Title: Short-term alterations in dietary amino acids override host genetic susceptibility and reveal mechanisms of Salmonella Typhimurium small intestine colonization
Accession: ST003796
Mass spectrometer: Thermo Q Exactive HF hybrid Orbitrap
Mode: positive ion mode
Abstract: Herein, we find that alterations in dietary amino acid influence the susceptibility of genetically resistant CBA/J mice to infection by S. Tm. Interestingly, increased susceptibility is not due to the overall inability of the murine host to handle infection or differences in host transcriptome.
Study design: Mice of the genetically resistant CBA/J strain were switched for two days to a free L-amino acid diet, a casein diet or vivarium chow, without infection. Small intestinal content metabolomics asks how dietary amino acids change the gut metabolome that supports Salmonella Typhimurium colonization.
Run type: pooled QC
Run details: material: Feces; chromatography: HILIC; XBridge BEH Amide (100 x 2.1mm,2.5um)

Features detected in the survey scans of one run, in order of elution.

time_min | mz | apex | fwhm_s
1.55 | 385.3462 | 7.5e5 | 3
1.55 | 538.3197 | 6.6e5 | 4
1.55 | 412.3056 | 6.1e5 | 4
1.55 | 344.2797 | 5.7e5 | 4
1.55 | 562.3042 | 4.7e5 | 3
1.56 | 454.2924 | 1.1e6 | 4
1.56 | 189.1485 | 8.8e5 | 3
1.56 | 700.3367 | 7.7e5 | 3
1.56 | 575.3356 | 7.1e5 | 3
1.56 | 223.1540 | 6.9e5 | 5
1.56 | 88.0760 | 6.6e5 | 3
1.56 | 116.0705 | 6.6e5 | 10
1.56 | 375.3292 | 6.5e5 | 3
1.56 | 648.3739 | 6.4e5 | 3
1.56 | 343.2952 | 5.9e5 | 3
1.56 | 614.3168 | 5.2e5 | 3
1.56 | 546.3453 | 5.1e5 | 3
1.56 | 382.2587 | 4.8e5 | 3
1.56 | 467.3365 | 4.6e5 | 3
1.56 | 526.3767 | 4.6e5 | 3
1.56 | 184.0734 | 4.5e5 | 4
1.56 | 516.3003 | 2.1e6 | 4
1.56 | 457.3351 | 6.8e5 | 4
1.56 | 454.3525 | 6.3e5 | 4
1.56 | 428.3006 | 5.7e5 | 4
1.56 | 285.2059 | 4.5e5 | 4
1.56 | 552.1964 | 4.3e5 | 11
1.56 | 468.3083 | 6.5e5 | 4
1.56 | 418.3314 | 5.6e5 | 4
1.57 | 534.3093 | 3.1e6 | 5
1.57 | 614.4263 | 5.8e5 | 4
1.57 | 578.3357 | 5.0e5 | 4
1.57 | 494.2570 | 4.9e5 | 4
1.57 | 400.2692 | 4.4e5 | 2
1.58 | 536.3249 | 1.2e6 | 4
1.58 | 517.3016 | 6.2e5 | 4
1.58 | 587.3724 | 6.1e5 | 4
1.58 | 155.1542 | 4.3e5 | 3
1.58 | 650.3897 | 4.5e5 | 5
1.59 | 997.5850 | 1.8e6 | 3
1.59 | 612.1631 | 7.5e5 | 12
1.59 | 499.3197 | 7.2e5 | 6
1.59 | 478.2623 | 6.6e5 | 7
1.59 | 575.3723 | 6.0e5 | 4
1.59 | 571.3407 | 5.3e5 | 5
1.59 | 462.2670 | 5.3e5 | 4
1.59 | 105.0699 | 4.3e5 | 7
1.59 | 484.2892 | 8.4e5 | 5
1.59 | 476.3065 | 5.2e5 | 4
1.60 | 995.5689 | 1.0e6 | 5
1.60 | 397.1790 | 6.5e5 | 5
1.60 | 580.3512 | 2.9e6 | 5
1.60 | 556.3300 | 1.1e6 | 5
1.60 | 573.3567 | 9.4e5 | 7
1.60 | 129.3305 | 5.5e5 | 5
1.60 | 1016.6267 | 5.2e5 | 4
1.60 | 126.0219 | 4.4e5 | 6
1.60 | 502.3102 | 2.1e6 | 4
1.60 | 432.2802 | 6.7e5 | 3
1.61 | 1013.5789 | 9.9e5 | 5
1.61 | 402.2848 | 4.7e5 | 6
1.61 | 498.2684 | 4.5e5 | 4
1.61 | 581.3547 | 9.6e5 | 5
1.61 | 388.2537 | 5.0e5 | 5
1.62 | 497.2760 | 2.3e6 | 6
1.63 | 331.2048 | 5.1e5 | 5
1.64 | 1014.5827 | 6.3e5 | 5
1.64 | 522.2859 | 7.3e5 | 10
1.64 | 559.3409 | 5.5e5 | 5
1.65 | 503.3146 | 1.8e6 | 7
1.65 | 245.1495 | 8.4e5 | 5
1.65 | 272.1603 | 6.6e5 | 6
1.66 | 74.0964 | 2.5e6 | 4
1.67 | 100.0758 | 3.1e6 | 8
1.67 | 504.3181 | 4.6e5 | 7
1.69 | 273.1807 | 1.0e6 | 5
1.70 | 102.1278 | 5.9e5 | 8
1.73 | 92.0372 | 7.3e5 | 9
1.76 | 363.2163 | 4.8e5 | 6
1.77 | 622.4308 | 4.3e5 | 5
1.78 | 74.0963 | 3.4e6 | 2
1.78 | 594.3997 | 3.1e6 | 5
1.78 | 778.2295 | 1.7e6 | 12
1.79 | 598.4310 | 3.4e6 | 3
1.79 | 776.2317 | 3.4e6 | 12
1.79 | 779.2294 | 8.2e5 | 12
1.79 | 626.4259 | 5.6e5 | 4
1.80 | 86.8231 | 1.5e6 | 4
1.80 | 86.8240 | 6.9e5 | 4
1.80 | 640.4049 | 4.7e5 | 4
1.81 | 74.0963 | 3.4e6 | 2
1.81 | 97.0398 | 2.3e6 | 4
1.81 | 346.2920 | 5.0e5 | 4
1.81 | 534.3456 | 7.2e5 | 4
1.81 | 484.3630 | 6.9e5 | 6
1.83 | 97.0398 | 2.6e6 | 3
1.83 | 466.3160 | 7.2e5 | 4
1.83 | 612.4101 | 1.7e6 | 4
1.83 | 456.3316 | 1.6e6 | 4
1.83 | 401.3411 | 5.0e5 | 4
1.84 | 195.1227 | 1.7e6 | 1
1.84 | 234.1487 | 1.7e6 | 4
1.84 | 430.3160 | 1.1e6 | 4
1.84 | 208.0604 | 5.9e5 | 4
1.85 | 246.1016 | 3.5e6 | 4
1.85 | 711.4211 | 8.5e5 | 4
1.85 | 396.1711 | 6.0e5 | 4
1.85 | 228.0910 | 4.6e5 | 4
1.85 | 482.3473 | 2.6e6 | 5
1.85 | 492.2022 | 2.2e6 | 4
1.85 | 643.2793 | 4.9e5 | 4
1.86 | 297.1443 | 5.9e5 | 4
1.86 | 515.1904 | 3.2e6 | 4
1.86 | 495.2041 | 1.6e6 | 4
1.86 | 291.1452 | 1.5e6 | 5
1.86 | 292.1656 | 1.4e6 | 6
1.86 | 230.1007 | 8.4e5 | 4
1.86 | 155.1542 | 7.7e5 | 4
1.86 | 495.2152 | 5.7e5 | 4
1.86 | 746.4040 | 4.6e5 | 4
1.87 | 269.0897 | 1.7e6 | 6
1.87 | 548.3249 | 8.9e5 | 8
1.87 | 642.4207 | 5.7e5 | 8
1.88 | 428.3004 | 7.1e5 | 4
1.90 | 74.0964 | 3.2e6 | 2
1.90 | 388.2537 | 1.0e6 | 9
1.91 | 124.0586 | 1.6e6 | 1
1.91 | 480.2776 | 1.3e6 | 16
1.92 | 300.2015 | 2.8e6 | 8
1.92 | 212.1492 | 1.0e6 | 8
1.92 | 256.1753 | 2.3e6 | 8
1.92 | 283.1749 | 1.1e6 | 8
1.93 | 344.2277 | 1.5e6 | 8
1.93 | 240.1804 | 4.4e5 | 7
1.95 | 196.1261 | 1.1e6 | 8
1.95 | 432.2801 | 7.1e5 | 9
1.95 | 102.1278 | 6.5e5 | 23
1.95 | 476.3063 | 5.4e5 | 10
1.96 | 614.4259 | 1.5e6 | 8
1.97 | 471.2812 | 3.1e6 | 9
1.97 | 329.1704 | 1.1e6 | 4
1.97 | 493.2630 | 5.4e5 | 5
1.97 | 74.0964 | 3.3e6 | 10
1.97 | 151.0965 | 3.1e6 | 2
1.97 | 593.3333 | 1.4e6 | 27
1.97 | 615.4293 | 6.0e5 | 8
1.97 | 89.0600 | 4.7e5 | 9
1.99 | 151.0965 | 3.5e6 | 1
1.99 | 239.1390 | 5.5e5 | 6
2.00 | 168.1230 | 1.3e6 | 4
2.00 | 298.0967 | 6.1e5 | 9
2.00 | 362.1742 | 5.8e5 | 6
2.00 | 594.3369 | 4.6e5 | 26
2.01 | 551.3440 | 1.4e6 | 16
2.01 | 151.0965 | 3.5e6 | 1
2.01 | 456.1686 | 5.4e5 | 9
2.02 | 400.2692 | 6.1e5 | 8
2.02 | 116.0705 | 5.4e5 | 29
2.02 | 79.0215 | 2.1e6 | 6
2.05 | 686.1817 | 5.7e5 | 17
2.06 | 568.3396 | 1.1e6 | 13
2.06 | 591.3174 | 1.2e6 | 15
2.06 | 545.3429 | 5.6e5 | 14
2.06 | 520.2701 | 4.4e5 | 18
2.08 | 529.2939 | 8.0e5 | 14
2.08 | 121.0396 | 5.9e5 | 6
2.08 | 139.0502 | 5.9e5 | 6
2.09 | 544.3395 | 1.8e6 | 15
2.09 | 548.3708 | 8.1e5 | 15
2.09 | 535.3127 | 5.8e5 | 13
2.09 | 516.3000 | 1.3e6 | 12
2.10 | 279.1338 | 5.9e5 | 6
2.10 | 74.0964 | 3.0e6 | 2
2.10 | 623.2821 | 6.4e5 | 8
2.10 | 289.1392 | 6.0e5 | 7
2.11 | 534.3093 | 1.9e6 | 13
2.11 | 536.3251 | 9.4e5 | 14
2.12 | 297.1444 | 1.3e6 | 6
2.12 | 418.3314 | 4.4e5 | 11
2.12 | 499.2916 | 1.5e6 | 15
2.12 | 546.3550 | 8.4e5 | 16
2.12 | 517.3112 | 5.4e5 | 12
2.13 | 648.3738 | 4.7e5 | 12
2.13 | 74.0964 | 3.3e6 | 3
2.13 | 342.2022 | 1.1e6 | 8
2.13 | 192.0688 | 6.5e5 | 5
2.13 | 517.3214 | 5.0e5 | 9
2.15 | 514.3023 | 7.3e5 | 12
2.16 | 758.5689 | 1.1e6 | 16
2.16 | 552.4026 | 5.4e5 | 7
2.16 | 551.3898 | 4.8e5 | 14
2.16 | 122.0963 | 1.3e6 | 10
2.16 | 413.1739 | 4.3e5 | 8
2.17 | 521.3429 | 3.6e6 | 13
2.17 | 513.2992 | 2.6e6 | 12
2.17 | 147.0440 | 1.5e6 | 2
2.17 | 550.3865 | 1.5e6 | 14
2.17 | 538.3865 | 8.4e5 | 9
2.17 | 511.3588 | 8.0e5 | 13
2.17 | 317.1342 | 7.0e5 | 8
2.18 | 703.5744 | 7.2e5 | 10
2.18 | 499.3479 | 5.2e5 | 13
2.19 | 508.3395 | 5.3e5 | 11
2.20 | 74.0963 | 3.1e6 | 1
2.20 | 147.0440 | 2.1e6 | 3
2.20 | 222.0760 | 1.1e6 | 5
2.20 | 184.0734 | 6.4e5 | 13
2.20 | 124.0828 | 5.4e5 | 13
2.21 | 494.3240 | 1.3e6 | 13
2.21 | 510.3554 | 3.1e6 | 13
2.21 | 402.2848 | 1.2e6 | 9
2.21 | 518.3236 | 8.5e5 | 8
2.21 | 997.5850 | 5.0e5 | 8
2.21 | 116.0705 | 5.0e5 | 14
2.22 | 74.0964 | 3.0e6 | 4
2.22 | 127.0501 | 8.8e5 | 7
2.24 | 482.3604 | 5.1e5 | 13
2.24 | 417.1177 | 4.8e5 | 12
2.24 | 496.3191 | 4.3e5 | 8
2.25 | 514.2656 | 6.4e5 | 9
2.25 | 587.3723 | 4.4e5 | 11
2.26 | 102.1278 | 1.3e6 | 15
2.26 | 545.3614 | 4.7e5 | 20
2.27 | 510.3917 | 5.6e5 | 9
2.27 | 522.2860 | 6.6e5 | 24
2.28 | 392.2540 | 4.2e5 | 12
2.28 | 331.2047 | 1.5e6 | 13
2.28 | 556.2573 | 8.9e5 | 11
2.28 | 216.1019 | 4.6e5 | 8
2.29 | 522.3364 | 5.2e5 | 6
2.32 | 139.0502 | 3.0e6 | 1
2.32 | 74.0963 | 2.9e6 | 4
2.33 | 561.3367 | 6.1e5 | 9
2.34 | 517.3533 | 5.6e5 | 16
2.34 | 338.1707 | 5.1e5 | 6
2.37 | 483.3274 | 1.7e6 | 13
2.37 | 410.1809 | 1.1e6 | 10
2.38 | 409.1728 | 4.3e5 | 9
2.38 | 517.3122 | 5.6e5 | 9
2.38 | 478.2924 | 4.9e5 | 18
2.39 | 468.3082 | 5.9e5 | 15
2.39 | 536.1651 | 2.8e6 | 26
2.39 | 480.3082 | 7.1e5 | 14
2.39 | 503.3030 | 5.0e5 | 14
2.39 | 498.2683 | 5.0e5 | 15
2.40 | 497.2760 | 3.3e6 | 16
2.40 | 1001.6061 | 8.7e5 | 15
2.40 | 328.1864 | 6.9e5 | 10
2.41 | 650.3895 | 5.8e5 | 14
2.41 | 652.3259 | 4.7e5 | 6
2.41 | 537.1650 | 9.6e5 | 27
2.41 | 580.3511 | 3.1e6 | 17
2.41 | 74.0964 | 2.6e6 | 7
2.41 | 638.3466 | 1.1e6 | 6
2.41 | 301.1181 | 6.3e5 | 8
2.41 | 129.3305 | 4.9e5 | 16
2.42 | 502.3100 | 1.8e6 | 15
2.42 | 121.0396 | 9.6e5 | 7
2.42 | 538.1615 | 6.8e5 | 15
2.42 | 1013.5793 | 1.8e6 | 16
2.42 | 502.2995 | 1.6e6 | 17
2.42 | 850.2505 | 1.1e6 | 26
2.42 | 1031.6091 | 4.4e5 | 9
2.42 | 1016.6267 | 4.2e5 | 14
2.43 | 995.5689 | 1.2e6 | 13
2.43 | 468.3447 | 6.5e5 | 8
2.43 | 573.3568 | 5.2e5 | 14
2.43 | 516.2794 | 5.0e5 | 11
2.43 | 489.3103 | 7.6e5 | 11
2.43 | 484.2891 | 6.4e5 | 22
2.43 | 126.0219 | 4.5e5 | 14
2.44 | 1030.6059 | 6.9e5 | 13
2.45 | 621.2651 | 5.9e5 | 7
2.45 | 340.1865 | 5.3e5 | 7
2.45 | 478.2621 | 5.4e5 | 20
2.46 | 116.0705 | 4.6e5 | 4
2.47 | 369.1654 | 2.0e6 | 7
2.48 | 74.0964 | 2.5e6 | 1
2.49 | 851.2511 | 8.9e5 | 14
2.49 | 218.0958 | 4.4e5 | 7
2.49 | 482.2145 | 4.4e5 | 7
2.50 | 556.3301 | 7.4e5 | 18
2.50 | 151.0754 | 6.8e5 | 10
2.50 | 358.2698 | 1.0e6 | 12
2.50 | 457.3382 | 6.5e5 | 13
2.50 | 575.3725 | 4.3e5 | 17
2.51 | 454.2926 | 1.2e6 | 14
2.51 | 339.1549 | 5.5e5 | 6
2.52 | 116.0705 | 4.3e5 | 5
2.53 | 74.0964 | 2.7e6 | 3
2.53 | 92.0372 | 7.9e5 | 9
2.53 | 160.1081 | 6.6e5 | 11
2.53 | 184.1081 | 5.0e5 | 10
2.54 | 243.1340 | 1.5e6 | 9
2.55 | 504.3183 | 1.5e6 | 15
2.55 | 150.0914 | 5.3e5 | 7
2.58 | 176.0740 | 2.1e6 | 3
2.59 | 144.1020 | 4.4e5 | 9
2.60 | 450.2671 | 4.7e5 | 15
2.60 | 546.3203 | 4.4e5 | 7
2.61 | 74.0964 | 3.2e6 | 4
2.63 | 176.0741 | 3.6e6 | 3
2.63 | 92.0372 | 7.5e5 | 3
2.63 | 566.3357 | 5.2e5 | 18
2.64 | 176.1282 | 5.5e5 | 9
2.65 | 176.0741 | 3.8e6 | 1
2.67 | 124.0394 | 7.7e5 | 5
2.67 | 925.5198 | 5.6e5 | 8
2.67 | 100.1122 | 5.2e5 | 8
2.68 | 374.2536 | 4.6e5 | 10
2.68 | 559.3410 | 7.9e5 | 20
2.68 | 92.0372 | 6.7e5 | 4
2.68 | 486.2882 | 5.3e5 | 21
2.70 | 346.2223 | 5.5e5 | 9
2.71 | 245.0955 | 1.0e6 | 9
2.73 | 555.3098 | 5.1e5 | 11
2.73 | 786.6005 | 4.5e5 | 23
2.74 | 92.0372 | 6.8e5 | 3
2.74 | 261.1445 | 1.3e6 | 6
2.75 | 102.1278 | 6.6e5 | 30
2.76 | 536.2651 | 7.8e5 | 13
2.76 | 466.3163 | 1.5e6 | 8
2.77 | 483.3429 | 8.2e5 | 8
2.77 | 180.1019 | 7.7e5 | 9
2.77 | 378.2386 | 6.6e5 | 11
2.77 | 296.1605 | 4.7e5 | 7
2.79 | 92.0372 | 7.5e5 | 4
2.79 | 443.3227 | 4.4e5 | 17
2.79 | 246.1700 | 1.6e6 | 10
2.80 | 212.1030 | 5.0e5 | 8
2.80 | 128.0818 | 4.7e5 | 9
2.80 | 97.0762 | 7.6e5 | 3
2.81 | 253.1066 | 6.3e5 | 10
2.81 | 301.1182 | 4.3e5 | 9
2.84 | 97.0762 | 9.8e5 | 3
2.86 | 553.2941 | 8.6e5 | 10
2.87 | 97.0762 | 8.2e5 | 3
2.87 | 344.2067 | 8.9e5 | 9
2.89 | 406.2070 | 6.2e5 | 9
2.91 | 429.2343 | 5.4e5 | 7
2.93 | 134.1175 | 7.4e5 | 7
2.93 | 263.1026 | 7.3e5 | 6
2.93 | 541.3022 | 4.2e5 | 9
2.94 | 582.3283 | 7.8e5 | 11
2.95 | 92.0372 | 7.8e5 | 13
2.96 | 302.1961 | 1.2e6 | 7
2.96 | 533.3446 | 1.0e6 | 5
2.96 | 528.3754 | 8.7e5 | 11
2.98 | 126.0219 | 1.4e6 | 5
2.98 | 344.2543 | 2.0e6 | 18
2.98 | 468.2495 | 6.9e5 | 17
3.01 | 533.3493 | 1.6e6 | 6
3.01 | 441.3070 | 5.1e5 | 13
3.02 | 560.3349 | 5.0e5 | 18
3.02 | 151.0615 | 5.1e5 | 7
3.03 | 91.0545 | 5.1e5 | 7
3.03 | 83.0608 | 7.3e5 | 9
3.04 | 533.3787 | 5.8e5 | 1
3.04 | 533.2781 | 4.4e5 | 3
3.05 | 516.3172 | 6.3e5 | 11
3.06 | 516.2808 | 4.4e5 | 2
3.07 | 137.0457 | 6.6e5 | 2
3.07 | 534.3094 | 5.8e5 | 4
3.08 | 126.0219 | 1.5e6 | 6
3.08 | 534.3519 | 5.7e5 | 3
3.08 | 417.2341 | 4.8e5 | 6
3.09 | 91.0545 | 5.4e5 | 6
3.09 | 790.9704 | 4.3e5 | 6
3.10 | 137.0458 | 3.0e6 | 1
3.10 | 533.3492 | 2.0e6 | 7
3.10 | 533.3562 | 1.2e6 | 16
3.11 | 534.3043 | 6.1e5 | 11
3.12 | 429.3072 | 4.5e5 | 8
3.12 | 439.2420 | 8.9e5 | 22
3.12 | 1041.1055 | 1.1e6 | 14
3.14 | 1035.5940 | 6.6e5 | 17
3.14 | 533.3064 | 2.9e6 | 10
3.14 | 436.1601 | 1.4e6 | 12
3.14 | 774.4463 | 9.7e5 | 7
3.14 | 516.2804 | 6.2e5 | 5
3.15 | 783.4602 | 7.7e5 | 12
3.15 | 358.1429 | 2.4e6 | 11
3.15 | 283.1076 | 4.9e5 | 10
3.15 | 1049.6199 | 2.1e6 | 19
3.15 | 74.0964 | 1.6e6 | 5
3.15 | 1032.0913 | 1.1e6 | 14
3.15 | 559.3408 | 9.2e5 | 17
3.15 | 133.5799 | 6.2e5 | 21
3.16 | 782.9593 | 1.4e6 | 14
3.16 | 773.9442 | 9.5e5 | 6
3.16 | 91.0545 | 6.2e5 | 7
3.16 | 533.2879 | 5.9e5 | 9
3.16 | 501.2876 | 5.1e5 | 20
3.16 | 314.1808 | 4.5e5 | 4
3.17 | 463.2705 | 1.5e6 | 21
3.17 | 1040.1032 | 1.3e6 | 16
3.17 | 652.3374 | 1.0e6 | 8
3.17 | 359.1463 | 4.4e5 | 8
3.18 | 1048.6166 | 3.6e6 | 18
3.18 | 438.2387 | 3.2e6 | 21
